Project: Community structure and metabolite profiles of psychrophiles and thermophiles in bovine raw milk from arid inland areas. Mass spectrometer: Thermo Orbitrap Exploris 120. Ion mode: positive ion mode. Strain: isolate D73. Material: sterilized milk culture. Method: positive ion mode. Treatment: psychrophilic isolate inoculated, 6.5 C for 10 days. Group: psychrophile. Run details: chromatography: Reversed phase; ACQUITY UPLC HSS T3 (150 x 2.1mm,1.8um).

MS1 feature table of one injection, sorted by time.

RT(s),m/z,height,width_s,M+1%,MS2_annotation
331,302.270,5.0e5,3,18,
331,111.519,1.7e6,3,-,
332,346.332,6.8e5,2,19,
332,318.301,6.3e5,4,18,
332,158.154,2.9e6,3,10,
332,258.280,1.2e6,2,18,
333,111.020,2.5e6,4,-,
334,225.149,8.5e5,2,13,
335,111.020,2.7e6,3,-,
335,438.138,7.0e5,3,21,
335,433.183,4.8e5,3,20,
337,364.268,1.1e6,2,25,
338,316.321,7.8e7,2,21,C19H42NO2+
339,157.989,5.9e5,42,-,
339,272.295,1.3e7,3,19,C17H38NO+
339,111.020,2.9e6,9,-,
339,100.011,1.2e6,5,-,
339,112.018,1.2e6,29,-,
340,226.123,1.1e6,2,18,C15H16NO+
340,415.212,5.6e5,2,28,
340,172.170,1.5e6,2,10,
340,437.194,1.4e6,2,25,
341,100.011,1.3e6,9,-,
342,111.519,2.2e6,4,-,
342,338.304,6.9e5,3,22,
342,110.020,1.3e6,3,-,
342,362.298,6.6e6,3,46,
342,434.320,5.0e5,2,52,
343,723.589,1.4e6,3,51,
343,360.348,9.4e5,3,25,
343,332.317,1.2e7,2,21,C19H42NO3+
343,272.295,8.9e6,3,19,C17H38NO+
344,492.294,8.8e5,2,32,
344,340.285,8.7e5,3,50,
344,345.605,6.8e5,8,68,
344,304.300,6.2e5,2,23,C21H38N+
345,297.168,4.9e5,2,16,
345,330.301,7.6e5,3,20,
345,327.009,6.4e5,3,11,
346,551.299,7.4e5,2,30,
346,511.306,6.4e5,3,34,
347,314.306,1.1e6,2,23,C19H40NO2+
347,111.020,2.7e6,2,-,
348,111.519,2.0e6,5,-,
348,419.302,6.1e5,2,26,
348,398.242,2.0e7,3,23,
348,393.287,1.8e7,3,24,
348,376.260,1.8e7,2,23,C21H34N3O3+
348,421.318,9.8e6,3,25,
348,110.020,1.2e6,7,-,
348,768.539,1.2e6,2,52,
348,773.494,1.1e6,2,49,
350,179.107,2.0e6,2,11,C11H15O2+
351,453.168,1.3e6,3,23,
351,437.194,2.3e7,3,27,
351,415.212,2.3e7,3,28,C24H31O6+
351,460.270,9.9e6,3,29,C26H38NO6+
351,432.239,8.1e6,3,26,
351,851.399,3.2e6,2,54,
351,846.443,7.1e5,2,52,
351,119.086,5.6e5,3,14,
351,281.139,5.2e5,3,18,
352,100.011,1.0e6,2,-,
352,111.020,2.4e6,1,-,
352,766.523,5.8e5,2,50,
352,330.337,2.1e7,2,23,C20H44NO2+
353,100.012,8.6e5,3,-,
353,111.519,1.7e6,1,-,
353,374.363,1.1e6,2,25,
354,346.332,2.1e6,3,20,C20H44NO3+
354,256.228,9.8e5,4,19,C15H30NO2+
354,286.311,2.4e6,3,19,
354,419.314,9.5e5,3,57,
354,278.210,4.9e5,3,15,
354,111.519,1.8e6,16,-,
354,323.147,1.6e6,4,17,
356,376.816,4.9e5,3,-,
357,242.285,6.3e5,3,20,C16H36N+
357,303.134,8.0e5,2,17,C16H19N2O4+
358,111.020,2.0e6,6,-,
358,437.194,5.2e6,3,27,
358,415.212,4.5e6,3,26,
358,851.399,7.0e5,2,49,
358,238.217,5.7e5,3,17,C15H28NO+
359,183.081,7.1e5,3,14,C13H10O [M+H]+
359,493.282,1.1e6,2,32,
359,344.317,8.9e5,3,23,
359,515.264,7.3e5,2,26,
359,344.353,6.0e5,3,23,C21H46NO2+
361,256.300,1.3e6,3,18,C17H38N+
361,751.620,9.0e5,4,49,
362,376.314,3.5e6,4,51,
363,354.301,5.3e5,3,53,
365,270.316,9.6e5,3,20,
365,100.011,6.4e5,12,-,
365,177.128,1.7e6,2,13,C12H17O+
366,478.322,3.6e6,2,39,
366,195.102,1.2e7,2,11,
366,167.071,3.6e6,2,11,
367,193.123,5.5e5,4,15,C12H17O2+
